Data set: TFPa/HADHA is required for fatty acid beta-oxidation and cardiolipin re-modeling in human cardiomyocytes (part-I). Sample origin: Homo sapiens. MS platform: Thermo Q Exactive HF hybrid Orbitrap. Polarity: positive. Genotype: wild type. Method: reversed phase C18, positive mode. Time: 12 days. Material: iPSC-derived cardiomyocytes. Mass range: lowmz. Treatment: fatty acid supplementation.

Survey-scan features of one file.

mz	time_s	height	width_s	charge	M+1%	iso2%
647.5581	540	2.0e5	10	-	-	-
214.0704	541	2.4e5	8	-	-	-
218.1207	542	1.9e5	3	-	-	-
217.9660	542	1.3e5	4	-	-	-
217.9688	543	1.7e5	13	-	-	-
214.0800	544	1.0e6	24	-	-	-
130.1533	544	2.3e5	10	-	-	-
450.3578	544	2.2e5	22	-	-	-
324.1998	544	1.3e5	3	-	-	-
218.9198	545	1.7e5	13	-	-	-
254.8238	545	1.5e5	3	-	-	-
342.1676	545	1.8e5	7	-	-	-
580.2960	545	1.3e5	9	-	-	-
764.5730	545	1.3e5	2	-	-	-
303.1469	546	2.5e5	15	-	-	-
239.2246	546	2.3e5	10	-	-	-
429.2400	546	1.7e5	4	-	-	-
190.0498	546	1.4e5	5	-	-	-
213.1910	546	3.1e5	16	-	-	-
206.8939	547	2.0e5	10	-	-	-
256.8206	547	1.8e5	3	-	-	-
855.6607	547	1.5e5	3	1	71	-
851.7099	547	2.7e5	5	1	22	-
691.4180	547	2.2e5	10	-	-	-
198.8624	547	1.4e5	9	-	-	-
279.1357	547	1.4e5	6	-	-	-
146.1540	547	1.3e5	5	-	-	-
132.1657	548	1.6e5	19	-	-	-
164.9205	548	1.5e5	11	-	-	-
130.1615	548	4.4e5	2	-	-	-
850.7070	548	3.7e5	4	-	-	-
213.2310	548	1.6e5	5	-	-	-
214.9534	548	1.4e5	5	-	-	-
415.2727	548	1.4e5	5	-	-	-
214.0305	549	2.9e5	5	-	-	-
703.6214	550	8.3e5	4	1	53	6
579.2928	550	3.6e5	13	-	-	-
227.2063	550	2.3e5	14	-	-	-
699.6690	550	2.1e5	5	-	-	-
664.6322	550	1.6e5	2	-	-	-
135.0838	550	5.7e5	19	-	-	-
663.6284	550	2.1e5	6	-	-	-
537.3945	550	1.6e5	8	-	-	-
382.2856	550	1.5e5	3	-	-	-
122.0965	550	1.4e5	2	-	-	-
196.8652	550	1.3e5	5	-	-	-
782.7586	551	1.5e5	2	-	-	-
698.6660	551	5.1e5	5	-	-	-
325.2205	551	3.8e5	123	-	-	-
130.1619	552	4.1e5	2	-	-	-
144.1383	552	1.4e5	4	-	-	-
315.2104	552	1.3e5	2	-	-	-
214.0704	552	2.7e5	7	-	-	-
214.1462	552	2.2e5	9	-	-	-
214.1122	552	2.0e5	10	-	-	-
210.3139	552	1.7e5	15	-	-	-
139.1230	553	5.5e5	139	-	-	-
210.0841	553	2.2e5	4	-	-	-
757.6129	553	2.1e5	4	1	51	-
198.1767	554	2.2e5	4	-	-	-
192.0736	554	1.7e5	3	-	-	-
601.5190	554	1.1e6	5	1	38	-
130.1614	554	5.0e5	8	-	-	-
214.9529	555	1.3e5	3	-	-	-
213.2322	555	1.3e5	3	-	-	-
156.1132	556	1.3e6	30	-	-	-
627.5351	556	5.6e5	5	1	50	-
455.3159	556	1.3e5	3	-	-	-
214.1087	556	3.0e5	5	-	-	-
214.1155	556	1.9e5	4	-	-	-
214.1016	557	9.9e5	20	-	-	-
907.7289	557	9.4e5	4	-	-	-
908.7445	557	9.0e5	5	1	57	26
964.8119	557	7.7e5	5	1	74	31
197.0808	557	4.9e5	4	-	-	-
936.7804	557	4.3e5	4	-	-	-
901.6461	557	2.3e5	3	1	65	-
921.7446	557	2.3e5	4	1	93	-
158.0301	557	1.5e5	4	-	-	-
816.7075	557	1.3e5	3	-	-	-
937.7835	558	2.2e5	5	-	-	-
190.0499	559	1.5e5	3	-	-	-
436.3418	560	6.4e5	48	-	-	-
464.3732	560	5.5e5	27	-	-	-
480.3955	560	2.2e5	9	-	-	-
750.5580	560	2.1e5	8	-	-	-
450.3577	560	2.1e5	7	1	24	-
415.2116	560	1.9e5	12	-	-	-
944.7695	560	1.6e5	2	-	-	-
515.4130	560	1.3e5	6	-	-	-
388.3425	560	1.3e5	5	-	-	-
274.2742	560	1.5e5	7	-	-	-
136.1121	561	1.3e5	4	-	-	-
187.0576	561	5.6e5	162	-	-	-
213.2289	561	1.6e5	3	-	-	-
214.9558	561	1.4e5	3	-	-	-
217.9698	562	1.4e5	10	-	-	-
130.1533	563	2.3e5	12	-	-	-
537.3947	563	2.2e5	9	-	-	-
200.1919	563	1.4e5	6	-	-	-
130.1522	563	1.6e5	3	-	-	-
210.3127	564	1.7e5	6	-	-	-
369.3514	564	1.3e5	4	-	-	-
761.6417	564	1.3e5	4	-	-	-
832.6969	564	1.1e6	5	1	75	25
213.1607	565	2.0e5	3	-	-	-
279.1821	565	1.6e5	19	-	-	-
692.4210	565	1.5e5	5	-	-	-
164.9205	565	1.7e5	15	-	-	-
415.2726	565	1.3e5	3	-	-	-
210.3153	566	1.4e5	6	-	-	-
198.1767	566	3.1e5	4	-	-	-
792.7064	566	2.0e5	3	-	-	-
131.1562	567	2.1e5	38	-	-	-
895.7566	567	1.6e5	2	-	-	-
196.1592	567	1.5e5	14	-	-	-
318.1181	568	1.4e5	13	-	-	-
196.8651	568	1.3e5	7	-	-	-
214.0704	570	2.7e5	6	-	-	-
920.7698	570	3.8e5	6	1	57	12
342.1677	570	2.4e5	2	-	-	-
925.7241	570	1.6e5	4	-	-	-
213.2296	572	1.9e5	3	-	-	-
214.9553	572	1.8e5	5	-	-	-
214.0319	573	3.8e5	4	-	-	-
602.5201	574	1.8e5	4	-	-	-
214.1015	574	1.0e6	50	-	-	-
601.5189	574	2.7e5	6	-	-	-
214.0664	574	1.9e5	4	-	-	-
214.1087	574	3.1e5	7	-	-	-
170.0964	574	2.6e5	108	-	-	-
149.0305	575	1.9e5	10	-	-	-
315.2103	575	1.7e5	3	-	-	-
210.3150	575	1.6e5	3	-	-	-
217.9667	575	1.6e5	15	-	-	-
894.7536	575	2.2e5	5	-	-	-
149.0191	576	4.3e5	9	-	-	-
198.1767	576	2.8e5	3	-	-	-
190.0501	576	1.5e5	3	-	-	-
465.3771	576	1.5e5	4	-	-	-
214.1153	576	1.3e5	2	-	-	-
156.1132	576	1.2e6	15	-	-	-
210.0843	576	1.8e5	3	-	-	-
946.7851	576	1.7e5	4	-	-	-
437.3456	576	1.6e5	3	-	-	-
409.3829	577	4.7e5	4	1	41	-
897.7729	577	3.2e5	5	1	44	-
818.7224	577	3.0e5	5	1	37	-
844.7381	577	2.3e5	8	1	74	-
627.5345	577	1.7e5	3	-	-	-
687.6052	577	1.6e5	3	-	-	-
713.6204	577	1.6e5	4	1	34	-
901.7247	577	2.8e5	5	-	-	-
214.1497	577	1.3e5	4	-	-	-
214.0336	578	2.9e5	3	-	-	-
213.2318	578	2.0e5	4	-	-	-
214.9526	578	1.8e5	4	-	-	-
196.1592	578	1.6e5	12	-	-	-
130.1535	578	2.3e5	12	-	-	-
188.0615	578	1.3e5	3	-	-	-
214.1053	580	3.7e5	26	-	-	-
214.0705	580	3.0e5	7	-	-	-
580.2961	580	2.1e5	4	-	-	-
218.0844	580	1.8e5	4	-	-	-
135.0838	580	6.4e5	30	-	-	-
429.2399	580	2.9e5	4	-	-	-
537.3947	580	2.4e5	2	1	23	-
318.1181	580	1.5e5	2	-	-	-
437.3456	580	1.5e5	2	-	-	-
691.4184	581	3.3e5	15	-	-	-
731.6521	581	2.0e5	3	1	60	-
371.3152	581	1.8e5	2	-	-	-
726.6963	581	1.4e5	3	-	-	-
198.1767	582	2.5e5	3	-	-	-
210.3128	582	1.6e5	8	-	-	-
927.7390	583	2.4e5	4	-	-	-
925.7244	583	2.4e5	6	1	58	-
184.1445	583	1.4e5	2	-	-	-
920.7695	584	3.6e5	5	1	78	-
135.0837	584	4.7e5	2	-	-	-
972.8010	584	2.5e5	5	1	79	-
951.7405	584	2.3e5	6	1	88	-
946.7855	585	5.5e5	4	1	59	-
256.8206	585	2.6e5	19	-	-	-
432.2378	585	1.8e5	3	-	-	-
212.1971	585	1.7e5	2	-	-	-
196.8651	585	1.5e5	2	-	-	-
217.9696	585	1.8e5	8	-	-	-
714.6183	585	1.4e5	6	-	-	-
135.0838	586	5.4e5	4	-	-	-
142.0039	586	2.3e5	4	-	-	-
214.9537	586	2.0e5	5	-	-	-
213.2308	586	1.9e5	5	-	-	-
142.9964	586	1.5e5	6	-	-	-
214.1088	587	2.6e5	16	-	-	-
130.1539	587	2.0e5	3	-	-	-
217.9668	587	1.7e5	11	-	-	-
579.2928	587	4.9e5	37	-	-	-
844.7389	587	3.8e5	5	1	57	-
218.9198	587	2.4e5	36	-	-	-
849.6932	587	2.1e5	5	1	69	-
719.5738	587	1.8e5	3	-	-	-
281.8428	587	1.4e5	12	-	-	-
382.2859	588	1.5e5	4	-	-	-
580.2963	588	2.6e5	5	-	-	-
196.1593	588	1.6e5	7	-	-	-
317.1148	589	6.2e5	64	-	-	-
254.8238	589	1.9e5	13	-	-	-
214.1467	589	1.8e5	8	-	-	-
218.1198	589	1.8e5	2	-	-	-
414.2695	589	1.1e6	56	-	-	-
870.7546	589	7.4e5	7	1	64	-
124.0870	589	3.5e5	63	-	-	-
768.7074	589	3.4e5	4	1	66	-
773.6623	589	2.2e5	3	-	-	-
415.2116	589	1.9e5	6	-	-	-
369.3519	589	1.3e5	3	-	-	-
192.0735	590	1.7e5	10	-	-	-
794.7236	590	8.0e5	5	1	48	15
875.7097	590	5.3e5	5	1	53	-
846.7121	590	4.1e5	4	1	66	-
532.4393	590	3.4e5	12	-	-	-
799.6783	590	3.2e5	5	1	65	-
338.3416	590	2.9e5	10	-	-	-
663.4532	590	2.8e5	3	1	39	-
917.6987	590	1.9e5	3	1	35	-
339.2362	590	1.9e5	8	-	-	-
692.4215	590	1.6e5	3	-	-	-
279.1821	590	1.5e5	9	-	-	-
872.7598	590	1.4e5	6	-	-	-
864.8005	590	1.3e5	3	-	-	-
213.2326	591	1.7e5	5	-	-	-
213.1605	591	1.5e5	7	-	-	-
954.7596	591	3.0e5	6	1	22	-
901.7256	592	1.3e6	5	1	67	20
928.7448	592	8.1e5	6	-	-	-
190.0499	592	1.8e5	3	-	-	-
980.8624	592	1.7e5	4	1	41	-
218.1516	592	1.4e5	8	-	-	-
966.8480	592	2.7e5	4	1	65	23
993.8670	592	1.8e5	4	-	-	-
1007.8823	592	1.5e5	4	-	-	-
927.7410	593	1.3e6	6	-	-	-
226.9513	593	4.8e5	65	-	-	-
214.0309	593	4.3e5	3	-	-	-
950.8084	593	3.1e5	4	1	39	-
929.7475	593	2.9e5	4	-	-	-
820.7391	593	9.5e5	6	1	59	25
992.8630	593	2.1e5	5	-	-	-
1006.8788	593	1.7e5	4	-	-	-
890.8165	594	1.3e5	4	-	-	-
130.1530	594	2.2e5	4	-	-	-
210.0843	595	1.9e5	5	-	-	-
198.1767	595	2.6e5	7	-	-	-
437.3457	595	1.5e5	5	-	-	-
283.8400	595	1.3e5	8	-	-	-
342.1677	596	2.0e5	12	-	-	-
282.1675	596	1.7e5	2	-	-	-
825.6945	596	4.5e5	7	1	64	-
274.2742	596	1.4e5	7	-	-	-
450.3580	597	1.9e5	16	-	-	-
846.7547	597	1.3e6	8	1	64	21
851.7100	597	7.1e5	8	1	65	23
135.0838	597	5.4e5	11	-	-	-
277.9103	597	1.8e5	13	-	-	-
352.2483	597	1.3e6	212	-	-	-
323.1965	597	7.1e5	106	-	-	-
130.1613	597	6.5e5	23	-	-	-
279.1735	597	3.7e5	28	-	-	-
213.2309	597	2.4e5	4	-	-	-
198.8624	597	1.9e5	3	-	-	-
314.7792	597	1.5e5	3	-	-	-
979.7704	597	1.4e5	4	-	-	-
144.1383	598	1.3e5	12	-	-	-
214.1127	599	1.6e5	5	-	-	-
916.8317	599	1.5e5	5	-	-	-
214.0739	599	4.7e5	33	-	-	-
158.9640	599	1.6e5	3	-	-	-
279.1358	599	1.5e5	25	-	-	-
142.9964	599	1.5e5	6	-	-	-
210.3126	600	2.0e5	4	-	-	-
214.1479	600	1.8e5	7	-	-	-
217.9696	600	1.7e5	6	-	-	-
214.0672	600	1.6e5	3	-	-	-
199.1805	600	1.4e5	3	-	-	-
197.1676	600	1.4e5	5	-	-	-
956.8625	600	2.8e5	5	1	57	24
301.1945	600	2.4e5	4	-	-	-
130.1535	600	2.3e5	8	-	-	-
942.8484	600	5.2e5	4	1	60	28
224.2008	600	2.2e5	8	-	-	-
893.6994	600	2.1e5	4	-	-	-
369.3515	601	6.4e5	4	-	-	-
690.6187	601	5.0e5	4	1	64	-
982.8792	601	2.7e5	6	1	75	-
304.2111	601	2.2e5	3	-	-	-
196.1592	601	1.7e5	14	-	-	-
968.8645	601	5.0e5	5	1	64	25
247.1666	601	3.0e5	30	-	-	-
695.5741	602	4.4e5	4	1	67	12
896.7707	602	2.4e5	4	1	59	-
663.4537	602	2.0e5	9	-	-	-
919.7142	602	1.8e5	7	1	36	-
370.3550	602	1.6e5	4	-	-	-
208.8912	602	1.5e5	9	-	-	-
954.7607	603	4.0e5	5	-	-	-
1000.8324	603	2.4e5	4	1	97	29
435.3218	603	3.9e5	86	-	-	-
214.9546	603	1.9e5	5	-	-	-
948.8016	604	9.9e5	5	1	72	-
974.8176	604	7.9e5	5	1	75	40
953.7567	604	6.3e5	5	-	-	-
979.7712	604	4.8e5	5	1	59	-
217.9668	604	1.4e5	5	-	-	-
185.1150	604	1.3e5	7	-	-	-
130.1533	604	2.2e5	3	-	-	-
190.0499	604	1.9e5	7	-	-	-
135.0838	605	6.4e5	11	-	-	-
339.2363	606	1.4e5	9	-	-	-
158.0964	606	1.3e5	9	-	-	-
179.1432	606	1.3e5	4	-	-	-
214.0303	606	2.7e5	5	-	-	-
239.2247	607	2.4e5	8	-	-	-
691.4180	608	2.7e5	5	-	-	-
149.0306	608	2.0e5	3	-	-	-
995.8829	608	1.5e5	2	-	-	-
125.0710	608	1.5e5	4	-	-	-
214.1017	609	9.9e5	13	-	-	-
206.8939	609	2.1e5	23	-	-	-
216.9227	610	5.6e5	64	-	-	-
279.1735	610	2.8e5	9	-	-	-
214.0694	611	2.1e5	7	-	-	-
214.1440	611	1.6e5	3	-	-	-
949.8045	611	4.0e5	4	-	-	-
975.8195	611	2.5e5	2	-	-	-
954.7598	611	2.1e5	4	-	-	-
214.0333	612	1.9e5	6	-	-	-
214.0740	613	5.0e5	47	-	-	-
893.6998	613	1.3e5	4	-	-	-
187.1262	613	1.3e5	7	-	-	-
124.0870	613	3.5e5	19	-	-	-
214.1087	613	3.3e5	14	-	-	-
237.0768	613	1.5e5	2	-	-	-
955.7724	614	1.2e6	8	1	70	20
132.1383	614	9.9e5	115	-	-	-
227.2064	614	2.6e5	10	-	-	-
1020.8949	614	2.5e5	5	1	94	-
1034.9097	614	1.9e5	5	1	71	-
932.7655	614	1.5e5	5	-	-	-
146.0635	614	1.5e5	2	-	-	-
946.7340	614	1.5e5	9	-	-	-
184.9857	614	1.3e5	5	-	-	-
465.3770	614	1.3e5	5	-	-	-
894.7040	614	1.3e5	3	-	-	-
968.8645	614	7.9e5	4	1	64	26
942.8485	614	4.7e5	4	1	73	-
995.8826	614	3.9e5	7	-	-	-
919.7154	614	2.9e5	3	1	65	-
956.8615	614	2.6e5	5	1	68	-
982.8792	615	5.5e5	4	1	55	22
1008.8954	615	3.8e5	7	1	80	-
954.8450	615	2.3e5	4	1	57	-
214.0705	615	2.7e5	5	-	-	-
945.7305	615	2.6e5	5	-	-	-
142.0040	615	2.1e5	26	-	-	-
214.9548	615	1.7e5	6	-	-	-
196.1592	615	1.7e5	13	-	-	-
994.8805	616	4.8e5	10	-	-	-
369.3515	616	6.8e5	6	1	30	-
996.8867	616	1.7e5	5	-	-	-
214.9515	616	1.3e5	3	-	-	-
796.7391	617	1.4e6	5	1	42	-
801.6943	617	5.5e5	4	1	41	-
671.5740	617	3.6e5	5	1	40	-
666.6185	617	3.5e5	5	1	66	-
981.7879	617	3.2e5	5	-	-	-
866.8169	617	1.8e5	3	-	-	-
214.1053	617	4.4e5	28	-	-	-
906.8474	618	3.2e5	4	1	74	-
982.7908	618	2.2e5	4	-	-	-
214.1122	618	1.6e5	4	-	-	-
130.1667	618	1.5e5	22	-	-	-
279.1736	618	2.1e5	4	-	-	-
827.7100	619	1.4e6	5	1	63	22
892.8334	619	4.6e5	4	1	62	16
214.0672	619	1.6e5	5	-	-	-
165.1136	619	1.3e5	3	-	-	-
214.1087	619	1.9e5	7	-	-	-
825.7649	619	1.5e5	4	-	-	-
279.1359	620	1.6e5	3	-	-	-
214.1016	620	1.0e6	9	-	-	-
135.0838	620	5.6e5	10	-	-	-
777.6364	620	1.6e5	4	-	-	-
878.8112	620	1.5e5	4	-	-	-
210.3153	620	1.4e5	4	-	-	-
213.2306	621	1.8e5	6	-	-	-
145.1781	621	1.3e5	10	-	-	-
130.1528	621	2.0e5	6	-	-	-
214.9540	621	1.6e5	4	-	-	-
932.8631	621	1.0e6	5	1	71	22
